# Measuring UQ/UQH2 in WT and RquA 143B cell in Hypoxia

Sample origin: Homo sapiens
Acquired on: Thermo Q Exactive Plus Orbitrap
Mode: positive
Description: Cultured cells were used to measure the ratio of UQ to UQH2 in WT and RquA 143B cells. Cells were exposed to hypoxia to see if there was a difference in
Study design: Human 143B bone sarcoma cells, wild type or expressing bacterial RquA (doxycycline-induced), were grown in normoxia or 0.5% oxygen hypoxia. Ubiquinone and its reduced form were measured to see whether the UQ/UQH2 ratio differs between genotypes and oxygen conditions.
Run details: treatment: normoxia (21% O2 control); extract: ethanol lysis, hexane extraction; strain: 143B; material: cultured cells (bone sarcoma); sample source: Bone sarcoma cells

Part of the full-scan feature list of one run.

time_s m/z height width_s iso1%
174 843.679 8.0e4 2 -
175 753.029 4.3e4 1 -
175 740.550 9.2e4 3 -
175 755.033 3.7e4 1 -
175 604.538 6.8e4 7 -
175 680.553 4.2e4 4 -
176 731.543 1.2e5 1 -
176 604.528 6.6e4 0 -
176 785.586 1.8e5 2 -
176 731.531 1.0e5 1 -
176 853.676 3.3e4 1 -
176 828.539 3.8e4 1 -
176 767.046 3.8e4 4 -
176 825.647 6.6e4 1 -
176 826.680 7.3e4 1 -
176 606.552 7.0e4 28 -
176 741.547 5.7e4 7 -
176 625.517 3.8e4 13 -
177 840.650 4.8e4 2 -
177 759.288 4.0e4 2 -
177 664.530 5.8e4 1 -
177 759.025 3.6e4 4 -
177 630.631 9.4e4 7 -
177 826.658 6.9e4 1 -
177 604.536 6.5e4 1 -
177 825.665 7.1e4 2 -
177 732.979 3.8e4 3 -
177 731.549 9.4e4 1 -
178 664.543 8.4e4 4 -
178 655.567 4.1e4 3 -
178 775.022 3.9e4 2 -
178 805.558 6.8e4 2 -
178 780.047 4.2e4 1 -
178 851.677 3.5e4 2 -
178 826.681 7.5e4 2 -
178 665.531 4.6e4 13 -
178 825.656 8.6e4 1 -
178 788.046 3.8e4 1 -
179 723.535 4.4e4 3 -
179 645.545 4.0e4 8 -
179 758.202 4.2e4 2 -
179 739.018 3.6e4 3 -
179 679.549 7.3e4 2 -
179 866.654 5.6e4 5 -
179 858.623 7.6e4 3 -
179 751.519 9.0e4 2 -
179 869.687 3.3e4 1 -
179 773.031 3.7e4 2 -
180 606.544 6.9e4 1 -
180 805.546 7.8e4 2 -
180 751.540 5.7e4 1 -
180 759.287 4.6e4 1 -
180 739.526 3.7e4 2 -
180 777.557 5.9e4 1 -
180 863.628 5.1e4 2 -
180 859.603 4.2e4 1 -
180 750.532 5.0e4 2 -
180 601.520 9.4e4 1 36
180 604.619 5.3e4 1 -
181 664.444 1.1e5 1 -
181 647.456 1.1e5 1 37
181 776.542 9.1e4 4 -
181 628.538 6.7e4 12 -
181 780.051 5.8e4 3 -
181 732.978 4.7e4 3 -
181 680.482 4.3e4 1 -
181 828.676 4.0e4 5 -
181 826.657 7.2e4 4 -
181 741.549 6.0e4 1 -
181 884.612 5.1e4 17 -
181 706.745 4.9e4 4 -
181 753.032 4.8e4 2 -
181 774.031 5.6e4 3 -
181 726.546 3.8e4 2 -
181 739.021 5.0e4 3 -
181 825.663 9.5e4 4 -
181 629.549 1.0e5 19 -
181 827.679 6.7e4 4 -
182 839.652 1.0e5 1 -
182 841.718 9.7e4 3 -
182 805.558 9.5e4 1 -
182 848.647 8.0e4 2 -
182 890.660 5.6e4 20 -
182 694.567 4.5e4 10 -
182 803.667 6.6e4 1 -
182 761.032 5.4e4 8 -
182 854.557 5.2e4 1 -
182 843.685 8.2e4 1 -
182 664.530 7.3e4 6 -
182 905.595 4.5e4 2 -
182 769.054 3.8e4 2 -
182 613.612 1.0e5 1 -
182 868.674 6.1e4 14 -
182 739.525 4.0e4 2 -
182 777.538 1.1e5 4 -
182 765.039 8.3e4 3 83
182 849.653 6.7e4 16 -
182 779.047 5.8e4 4 -
182 829.692 4.7e4 4 -
182 751.522 1.1e5 2 76
182 843.665 1.0e5 5 -
182 679.543 8.2e4 9 -
182 826.681 7.7e4 2 -
182 768.040 5.0e4 4 -
182 773.032 4.9e4 4 -
182 711.546 4.6e4 3 -
182 861.496 4.6e4 1 -
182 753.041 4.4e4 5 -
182 731.539 1.1e5 7 -
182 776.554 9.4e4 1 -
182 805.546 9.2e4 4 -
182 733.208 4.8e4 1 -
182 765.526 8.6e4 4 -
182 859.599 5.1e4 1 -
182 758.043 4.8e4 29 -
183 726.538 4.6e4 3 -
183 781.042 4.1e4 1 -
183 858.623 9.3e4 2 -
183 803.662 7.0e4 2 -
183 854.565 5.6e4 6 -
183 777.654 4.3e4 1 -
183 840.643 7.1e4 3 -
183 843.659 1.2e5 3 -
183 848.672 1.1e5 11 -
183 855.567 3.9e4 1 -
183 825.665 9.2e4 2 -
183 758.343 8.3e4 3 -
183 738.529 7.7e4 6 -
183 887.564 6.2e4 6 -
183 866.666 5.2e4 2 -
183 786.033 5.1e4 1 -
183 758.202 5.0e4 1 -
183 851.673 4.2e4 4 -
183 714.538 6.6e4 11 55
183 706.745 4.8e4 2 -
184 803.674 7.3e4 1 -
184 863.630 6.3e4 6 -
184 604.536 6.3e4 12 -
184 755.033 4.1e4 4 -
184 858.602 8.1e4 11 -
184 854.554 4.4e4 1 -
184 776.553 9.2e4 1 -
184 751.533 1.0e5 3 -
184 782.049 4.4e4 1 -
184 849.665 3.9e4 1 -
184 613.615 1.0e5 7 -
185 858.624 7.6e4 1 -
185 805.560 7.0e4 1 -
185 759.025 4.5e4 2 -
185 777.657 4.6e4 1 -
185 767.047 4.6e4 8 -
185 781.045 4.3e4 1 -
185 777.556 7.8e4 3 -
185 664.544 7.8e4 1 -
185 787.038 4.6e4 1 -
185 712.536 4.0e4 1 -
185 805.548 8.1e4 1 -
185 739.528 4.4e4 3 -
185 780.051 4.4e4 1 -
185 647.454 1.1e5 0 -
185 726.544 5.1e4 4 -
185 859.611 3.4e4 1 -
186 829.693 4.0e4 1 -
186 750.627 1.2e5 44 -
186 740.553 9.6e4 26 -
186 803.658 7.4e4 2 -
186 757.058 3.8e4 2 -
186 781.042 3.6e4 1 -
187 850.660 7.5e4 6 -
187 773.034 4.0e4 1 -
187 853.674 3.7e4 3 -
187 759.205 3.5e4 2 -
187 831.566 1.2e5 31 -
187 706.333 4.8e4 2 -
187 706.746 4.3e4 4 -
187 764.609 1.3e5 1 -
187 805.559 7.4e4 3 -
187 826.682 8.8e4 2 -
187 840.641 7.1e4 5 -
187 843.662 1.1e5 3 -
188 777.556 8.4e4 2 -
188 809.430 3.8e4 2 -
188 733.345 5.0e4 1 -
188 854.559 4.7e4 7 -
188 841.721 1.1e5 15 -
188 890.661 5.8e4 4 -
188 829.698 3.9e4 2 -
188 765.542 7.9e4 6 -
188 866.654 4.9e4 3 -
188 710.553 3.7e4 2 -
188 741.552 5.6e4 6 -
188 757.055 3.9e4 2 -
188 665.530 3.5e4 5 -
188 733.286 1.0e5 16 -
188 825.665 9.6e4 5 -
188 803.670 7.7e4 3 -
188 711.546 4.9e4 10 -
188 828.676 4.7e4 8 -
188 712.532 4.2e4 6 -
188 860.624 3.9e4 1 -
189 805.547 8.8e4 6 -
189 706.333 4.8e4 1 -
189 758.044 4.4e4 2 -
189 732.979 4.3e4 1 -
189 664.446 8.9e4 1 -
189 647.456 8.3e4 1 -
189 731.542 1.1e5 1 -
189 679.533 5.9e4 1 -
189 829.695 4.3e4 4 -
189 777.658 4.0e4 1 -
189 723.600 3.5e4 2 -
189 737.578 9.7e4 7 -
189 686.552 5.1e4 1 -
189 759.026 4.3e4 1 -
189 710.552 3.5e4 2 -
189 601.521 7.1e4 1 -
190 726.545 4.3e4 3 -
190 850.660 6.7e4 4 -
190 686.557 4.9e4 4 -
190 779.051 3.9e4 2 -
190 776.555 1.1e5 2 -
190 679.540 7.3e4 14 -
190 787.038 4.0e4 2 -
190 733.346 7.2e4 6 -
190 805.559 6.6e4 2 -
190 863.634 6.2e4 5 -
190 773.036 5.4e4 2 -
190 780.046 3.5e4 1 -
190 684.206 4.2e4 23 -
190 739.528 4.1e4 5 -
191 803.662 8.0e4 2 -
191 741.559 5.9e4 2 -
191 630.630 6.4e4 1 -
191 741.550 5.4e4 5 -
191 790.047 3.5e4 2 -
191 706.745 3.6e4 1 -
191 905.593 4.1e4 2 -
191 715.554 3.7e4 2 -
191 765.527 8.7e4 3 -
191 848.649 7.8e4 1 -
191 842.519 5.6e4 17 -
191 698.557 4.2e4 6 -
192 778.047 4.5e4 1 -
192 769.051 3.7e4 1 -
192 664.544 8.3e4 1 -
192 759.027 4.6e4 2 -
192 780.049 4.6e4 4 -
192 781.042 4.6e4 1 -
192 860.499 3.9e4 1 -
192 869.687 3.8e4 2 -
192 858.473 3.6e4 1 -
192 753.040 3.5e4 5 -
192 777.655 4.1e4 1 -
192 764.592 1.6e5 18 -
192 731.548 1.0e5 8 -
192 846.608 5.0e4 1 -
192 755.034 4.1e4 4 -
192 853.674 3.8e4 2 -
192 726.544 5.1e4 1 -
193 843.682 9.2e4 1 -
193 738.532 6.0e4 8 -
193 803.659 7.4e4 0 -
193 758.202 5.6e4 3 -
193 715.557 4.4e4 2 -
193 779.046 4.3e4 2 -
193 861.496 4.2e4 10 -
193 849.667 4.2e4 2 -
193 778.049 4.2e4 1 -
193 655.563 3.5e4 1 -
193 775.029 4.4e4 2 -
193 665.529 3.9e4 8 -
193 694.568 4.3e4 9 -
193 770.054 3.9e4 1 -
193 869.686 3.5e4 1 -
193 843.662 9.8e4 3 -
193 698.559 3.8e4 2 -
194 604.539 5.1e4 2 -
194 777.659 3.7e4 2 -
194 880.593 3.3e4 2 -
194 805.556 7.8e4 1 -
194 776.558 1.3e5 2 -
194 848.676 1.0e5 1 -
194 706.795 6.1e4 1 -
194 858.487 5.3e4 1 -
194 828.677 4.5e4 3 -
194 710.554 4.3e4 12 -
194 809.430 3.7e4 2 -
194 850.657 7.4e4 2 -
194 712.532 3.5e4 2 -
194 664.529 8.5e4 6 -
194 737.573 6.5e4 2 -
194 779.047 5.6e4 3 -
194 866.656 4.7e4 3 -
195 887.563 6.8e4 21 -
195 767.046 4.6e4 6 -
195 840.640 7.2e4 5 -
195 725.531 4.9e4 5 -
195 773.033 4.4e4 3 -
195 858.473 3.3e4 2 -
195 613.614 8.0e4 1 -
195 804.560 1.1e5 1 -
195 765.529 8.3e4 3 -
195 758.202 5.3e4 1 -
195 882.602 5.4e4 10 -
195 775.028 5.1e4 2 -
195 604.538 4.9e4 6 -
195 731.554 9.3e4 1 -
195 761.032 5.7e4 10 -
195 773.028 5.2e4 3 -
195 759.027 4.0e4 2 -
196 766.038 6.4e4 8 -
196 805.562 5.5e4 1 -
196 648.459 3.5e4 1 -
196 803.669 7.7e4 3 -
196 745.043 4.8e4 1 -
196 787.035 4.4e4 2 -
196 613.616 1.1e5 1 -
196 852.670 7.3e4 11 52
196 781.045 4.3e4 7 -
196 825.665 1.0e5 4 -
196 848.675 8.9e4 2 -
196 780.049 4.1e4 2 -
196 826.657 7.0e4 3 -
196 712.525 3.9e4 7 -
197 817.574 8.1e4 1 -
197 786.036 4.3e4 2 -
197 805.548 7.9e4 4 -
197 757.056 4.4e4 4 -
197 755.035 3.4e4 1 -
197 843.679 9.2e4 1 -
197 848.512 5.0e4 11 -
197 774.028 4.8e4 1 -
197 828.667 4.6e4 3 -
197 880.595 4.2e4 1 -
197 655.565 3.6e4 6 -
197 723.599 4.4e4 1 -
197 778.046 4.1e4 2 -
197 740.559 7.7e4 1 -
197 775.028 4.8e4 2 -
197 826.683 8.4e4 1 -
197 733.348 6.6e4 6 -
197 640.636 4.6e4 2 -
197 829.694 4.4e4 3 -
197 788.047 4.0e4 2 -
197 846.610 5.2e4 2 -
197 741.553 5.1e4 6 -
197 750.555 1.2e5 20 -
197 848.649 7.7e4 4 -
197 866.653 5.1e4 3 -
197 856.580 4.9e4 17 -
198 863.632 5.2e4 2 -
198 664.543 7.0e4 1 -
198 733.775 4.9e4 1 -
198 860.495 3.8e4 3 -
198 804.555 1.2e5 8 -
198 852.678 5.5e4 1 57
198 766.035 5.1e4 1 78
198 779.048 5.3e4 6 -
198 863.647 4.3e4 2 -
198 884.615 4.1e4 1 -
198 848.674 8.7e4 1 -
198 858.486 4.8e4 1 -
198 851.673 4.0e4 7 -
199 787.037 3.7e4 1 -
199 809.430 3.6e4 1 -
199 731.555 9.4e4 2 -
199 740.559 8.7e4 1 -
199 843.685 8.2e4 1 -
199 849.654 5.9e4 11 -
199 765.547 5.3e4 2 -
199 805.563 7.5e4 4 -
199 850.657 7.3e4 6 -
199 758.203 6.9e4 4 -
199 841.704 6.6e4 1 -
199 739.531 4.1e4 2 -
199 766.045 5.6e4 1 -
199 610.592 5.4e4 1 -
199 600.607 3.4e4 2 -
200 826.657 7.8e4 3 -
200 858.474 3.4e4 4 -
200 840.638 7.3e4 3 -
200 778.048 4.8e4 3 -
200 737.572 5.8e4 3 -
200 664.530 6.5e4 3 -
200 860.502 6.0e4 2 -
200 757.045 5.4e4 1 -
200 744.047 4.1e4 6 -
200 782.052 3.5e4 1 -
200 803.682 6.9e4 1 -
200 863.634 4.3e4 1 -
200 731.556 8.6e4 1 -
200 606.552 5.8e4 2 42
200 732.978 3.4e4 2 -
200 825.666 1.1e5 8 -
200 848.673 9.6e4 3 -
200 765.528 7.9e4 1 53
200 733.774 5.6e4 3 -
200 853.675 3.8e4 2 -
200 770.052 4.2e4 2 -
200 780.047 3.6e4 1 -
